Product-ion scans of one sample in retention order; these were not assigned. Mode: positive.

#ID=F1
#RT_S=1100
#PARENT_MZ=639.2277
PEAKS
165.1098 [352]
325.1318 [380]
536.2324 [458]
552.2626 [402]
621.2340 [1000]
$$$$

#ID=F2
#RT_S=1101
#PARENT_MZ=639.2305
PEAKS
333.2541 [451]
579.2238 [475]
580.2258 [959]
595.2532 [410]
621.2446 [1000]
622.3672 [549]
$$$$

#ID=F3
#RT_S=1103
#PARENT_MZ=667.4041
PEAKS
109.0952 [58]
171.1367 [55]
175.2061 [56]
177.0947 [100]
184.0720 [151]
191.1064 [437]
219.1621 [69]
245.1658 [59]
301.2166 [1000]
302.2165 [223]
331.1867 [62]
344.1540 [64]
349.2061 [147]
632.4022 [71]
649.3958 [78]
$$$$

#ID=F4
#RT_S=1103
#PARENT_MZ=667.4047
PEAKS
109.0999 [53]
191.1081 [364]
205.1170 [85]
217.1241 [56]
257.1960 [71]
283.2276 [62]
289.1806 [61]
299.1967 [106]
301.2166 [1000]
302.2240 [286]
303.2200 [94]
313.1783 [134]
317.1887 [66]
331.1954 [79]
367.2252 [66]
393.1788 [61]
631.4597 [58]
649.4057 [61]
$$$$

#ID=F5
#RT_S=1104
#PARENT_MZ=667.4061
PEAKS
95.0810 [59]
177.0907 [96]
184.0746 [90]
191.1102 [322]
192.1158 [80]
301.2149 [1000]
302.2193 [305]
313.1752 [59]
325.1981 [54]
331.2166 [95]
349.1922 [78]
398.9796 [58]
488.3443 [77]
571.4679 [56]
649.4125 [73]
$$$$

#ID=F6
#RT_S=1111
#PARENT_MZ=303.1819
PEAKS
67.0551 [76]
69.0715 [146]
79.0593 [63]
105.0700 [53]
107.0854 [74]
109.1022 [1000]
110.1032 [318]
147.0784 [61]
159.1203 [68]
161.1313 [52]
193.0836 [315]
194.1286 [64]
195.0998 [157]
201.2037 [53]
208.1034 [52]
235.1283 [51]
236.1101 [56]
243.1184 [70]
243.1647 [92]
$$$$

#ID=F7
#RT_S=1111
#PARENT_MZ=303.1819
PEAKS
67.0538 [139]
69.0705 [60]
81.0696 [62]
105.0696 [86]
106.0899 [42]
107.0855 [41]
109.1021 [1000]
110.1063 [49]
157.1024 [54]
159.1196 [71]
168.1024 [42]
187.1081 [55]
193.0861 [192]
195.1039 [98]
213.1622 [44]
235.1303 [73]
245.1144 [41]
$$$$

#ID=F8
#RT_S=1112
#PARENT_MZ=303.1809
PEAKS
67.0532 [129]
69.0697 [66]
81.0695 [64]
95.0866 [62]
107.0873 [47]
109.1009 [1000]
110.1048 [155]
131.0867 [53]
145.1039 [49]
159.1189 [56]
175.0694 [46]
187.1105 [47]
193.0856 [194]
194.0958 [46]
195.0950 [87]
196.1265 [45]
235.1419 [85]
$$$$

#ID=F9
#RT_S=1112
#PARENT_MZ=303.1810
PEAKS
67.0549 [121]
81.0679 [67]
107.0872 [50]
109.1007 [1000]
110.1046 [97]
165.0853 [48]
187.1129 [51]
193.0854 [188]
194.0898 [59]
195.1016 [103]
235.1355 [41]
$$$$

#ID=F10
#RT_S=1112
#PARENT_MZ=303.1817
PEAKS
67.0530 [113]
69.0693 [48]
81.0709 [56]
105.0701 [48]
107.0836 [40]
109.1015 [1000]
110.1058 [66]
131.0883 [43]
159.1175 [80]
191.1013 [52]
193.0910 [168]
194.0921 [56]
195.1017 [105]
203.1191 [40]
$$$$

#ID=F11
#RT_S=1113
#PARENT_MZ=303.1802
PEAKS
67.0533 [100]
81.0700 [107]
95.0902 [45]
105.0688 [55]
109.1016 [1000]
110.1050 [128]
147.0871 [42]
159.1159 [68]
187.1123 [48]
193.0857 [231]
194.0929 [79]
195.1030 [81]
$$$$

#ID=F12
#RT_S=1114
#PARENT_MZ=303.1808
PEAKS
67.0530 [141]
105.0693 [52]
109.1010 [1000]
110.1056 [41]
119.0854 [60]
121.1041 [51]
159.1158 [107]
160.1176 [45]
187.1147 [54]
193.0849 [279]
194.0905 [55]
195.0961 [78]
229.1277 [51]
$$$$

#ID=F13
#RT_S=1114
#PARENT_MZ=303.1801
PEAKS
67.0529 [130]
69.0705 [74]
81.0707 [72]
109.1015 [1000]
110.1038 [106]
119.0816 [49]
124.0713 [56]
145.1034 [88]
159.1152 [54]
188.1088 [52]
191.0865 [54]
193.0859 [262]
194.0932 [82]
195.1053 [48]
196.1036 [41]
218.1351 [58]
236.1080 [51]
243.1658 [40]
$$$$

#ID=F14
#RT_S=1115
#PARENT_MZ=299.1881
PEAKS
173.0946 [51]
182.1259 [54]
191.1037 [79]
197.1198 [69]
197.1635 [74]
201.0968 [50]
203.0967 [56]
213.1198 [52]
215.1087 [85]
215.1435 [121]
223.1512 [48]
225.1245 [90]
226.1323 [50]
227.1434 [52]
229.1287 [65]
242.1285 [51]
243.1375 [1000]
244.1413 [160]
244.1865 [120]
245.1506 [76]
257.1530 [51]
271.2061 [57]
279.2164 [50]
$$$$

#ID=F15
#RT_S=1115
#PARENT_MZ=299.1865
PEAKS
109.0989 [47]
151.0788 [41]
197.1321 [53]
201.0930 [76]
211.1183 [55]
215.1462 [83]
216.1487 [41]
225.1330 [119]
226.1284 [46]
228.1379 [53]
229.1174 [67]
243.1393 [1000]
244.1433 [206]
257.1469 [40]
271.2146 [62]
$$$$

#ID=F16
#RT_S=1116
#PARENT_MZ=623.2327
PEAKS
321.1785 [68]
388.1595 [51]
573.2074 [41]
605.2393 [319]
606.2498 [235]
607.2457 [94]
623.2419 [1000]
$$$$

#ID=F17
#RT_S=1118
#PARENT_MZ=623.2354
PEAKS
545.2189 [194]
546.2170 [73]
573.2219 [115]
585.1844 [68]
605.2434 [1000]
606.2368 [556]
606.3284 [235]
607.2439 [118]
$$$$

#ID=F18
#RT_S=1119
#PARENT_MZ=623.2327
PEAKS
113.0961 [50]
529.2052 [47]
545.2078 [131]
546.2104 [89]
547.2358 [55]
565.2234 [47]
573.2083 [97]
574.2197 [46]
595.2601 [63]
605.2335 [1000]
605.4548 [53]
606.2454 [292]
607.2471 [63]
607.4421 [49]
$$$$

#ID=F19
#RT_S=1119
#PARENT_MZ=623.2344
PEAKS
159.1186 [109]
303.1299 [83]
529.2881 [91]
545.2173 [294]
546.2256 [102]
564.2448 [153]
573.2118 [155]
596.2930 [78]
605.2410 [1000]
606.2496 [599]
607.2626 [220]
$$$$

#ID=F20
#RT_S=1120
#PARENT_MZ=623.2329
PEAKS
259.2379 [66]
545.2206 [180]
546.2092 [62]
573.2155 [117]
592.2661 [65]
601.7202 [59]
605.2365 [1000]
605.4694 [69]
606.2396 [397]
607.2376 [110]
$$$$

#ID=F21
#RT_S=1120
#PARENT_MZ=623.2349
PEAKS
245.1631 [54]
499.2164 [65]
545.2104 [119]
546.2446 [91]
555.2286 [49]
558.2012 [50]
573.2040 [108]
584.5117 [49]
605.2339 [1000]
606.2437 [349]
607.2434 [59]
$$$$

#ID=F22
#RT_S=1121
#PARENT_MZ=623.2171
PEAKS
318.2582 [64]
319.2340 [70]
492.2138 [64]
545.2481 [145]
587.3069 [68]
601.9461 [66]
605.2419 [1000]
605.4953 [65]
606.2317 [440]
607.2507 [82]
607.3724 [72]
$$$$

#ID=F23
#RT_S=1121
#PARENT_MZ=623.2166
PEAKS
529.2040 [98]
534.2762 [73]
545.2206 [158]
546.1910 [106]
546.2431 [121]
573.1959 [121]
596.2573 [85]
605.2376 [1000]
606.2489 [374]
$$$$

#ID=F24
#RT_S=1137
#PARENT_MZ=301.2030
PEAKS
67.0547 [121]
69.0715 [165]
81.0696 [72]
93.0695 [54]
95.0875 [63]
109.0994 [442]
137.0616 [170]
147.0779 [67]
155.9992 [54]
161.0601 [103]
161.1182 [76]
163.0846 [119]
173.0959 [114]
174.0698 [125]
175.0771 [220]
176.0831 [94]
177.0913 [199]
189.0912 [192]
190.0914 [58]
191.1052 [1000]
192.1106 [103]
201.0919 [82]
203.1114 [202]
215.1101 [192]
216.1138 [126]
217.1208 [221]
218.1138 [115]
245.1490 [75]
$$$$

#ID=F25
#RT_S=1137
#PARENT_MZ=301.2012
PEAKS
69.0703 [148]
79.0538 [62]
83.0839 [71]
95.0860 [69]
109.1034 [273]
121.0663 [81]
121.0986 [59]
137.0591 [138]
161.0623 [78]
161.0965 [78]
173.0985 [90]
174.0687 [63]
175.0733 [158]
175.1116 [68]
176.0717 [93]
177.0901 [258]
189.0905 [216]
191.1065 [1000]
192.1095 [111]
203.1050 [276]
205.1256 [62]
215.1100 [359]
216.1198 [150]
217.1270 [167]
229.1181 [69]
259.2069 [64]
271.1960 [59]
273.2169 [58]
$$$$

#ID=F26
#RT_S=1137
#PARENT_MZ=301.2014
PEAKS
65.0340 [55]
67.0545 [63]
69.0697 [232]
83.0850 [64]
109.1023 [426]
110.1035 [57]
133.0656 [57]
137.0593 [209]
143.0711 [71]
149.0533 [56]
151.0763 [71]
159.0803 [81]
161.0575 [220]
161.0939 [118]
173.0956 [100]
175.0771 [191]
175.1102 [207]
176.0762 [64]
177.0894 [291]
189.0879 [162]
190.1077 [60]
191.1060 [1000]
192.1099 [213]
203.1027 [216]
215.1070 [501]
216.1083 [118]
217.1240 [233]
259.1640 [58]
$$$$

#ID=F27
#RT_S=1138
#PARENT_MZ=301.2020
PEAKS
69.0678 [239]
83.0903 [79]
109.1019 [463]
121.1006 [105]
137.0598 [121]
151.0742 [62]
159.0796 [78]
161.0596 [134]
161.0951 [135]
163.0778 [127]
173.0943 [86]
174.0754 [146]
175.0769 [234]
175.1072 [179]
176.0796 [124]
177.0920 [331]
189.0912 [250]
190.0894 [84]
191.1065 [1000]
192.1104 [106]
203.1082 [238]
205.1205 [79]
215.1066 [477]
216.1098 [139]
217.1239 [246]
229.1225 [104]
245.1597 [92]
299.2210 [65]
$$$$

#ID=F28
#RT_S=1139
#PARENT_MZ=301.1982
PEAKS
69.0701 [147]
97.1101 [85]
109.0998 [220]
123.1145 [78]
137.0599 [134]
145.1083 [89]
161.0621 [175]
161.0979 [68]
173.0925 [76]
173.1437 [102]
175.0781 [77]
175.1150 [146]
177.0891 [273]
177.1773 [62]
189.0883 [212]
190.0916 [75]
191.1065 [1000]
192.1120 [115]
201.0982 [67]
203.1049 [238]
215.1047 [220]
216.1098 [110]
217.1169 [195]
217.1585 [77]
219.1562 [68]
229.1358 [99]
231.1409 [69]
299.1983 [73]
$$$$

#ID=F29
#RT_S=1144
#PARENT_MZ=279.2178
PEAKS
67.0544 [725]
68.0599 [42]
69.0664 [125]
79.0554 [119]
81.0699 [1000]
83.0828 [67]
93.0672 [75]
95.0859 [733]
97.1006 [45]
107.0883 [58]
108.0967 [41]
109.1012 [447]
120.0866 [43]
121.1018 [67]
135.1227 [62]
137.1277 [82]
161.1309 [45]
163.1635 [47]
209.1212 [49]
$$$$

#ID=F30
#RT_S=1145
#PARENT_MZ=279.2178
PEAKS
55.0577 [48]
65.0394 [81]
67.0545 [769]
68.0574 [96]
69.0694 [81]
79.0536 [178]
80.0565 [41]
81.0700 [1000]
82.0758 [68]
83.0531 [44]
83.0851 [104]
91.0571 [48]
93.0717 [118]
95.0865 [887]
96.0892 [46]
105.0751 [42]
107.0864 [84]
109.0688 [57]
109.1018 [488]
110.1115 [56]
121.0991 [93]
123.1159 [295]
130.0989 [41]
133.1079 [63]
135.1235 [73]
137.1380 [75]
161.1497 [58]
163.1146 [47]
$$$$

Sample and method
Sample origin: Myoporum insulare
Instrument: micrOTOF-Q II
This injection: phylogenetic clade: ag; setting: widespread; material: leaf extract
Study: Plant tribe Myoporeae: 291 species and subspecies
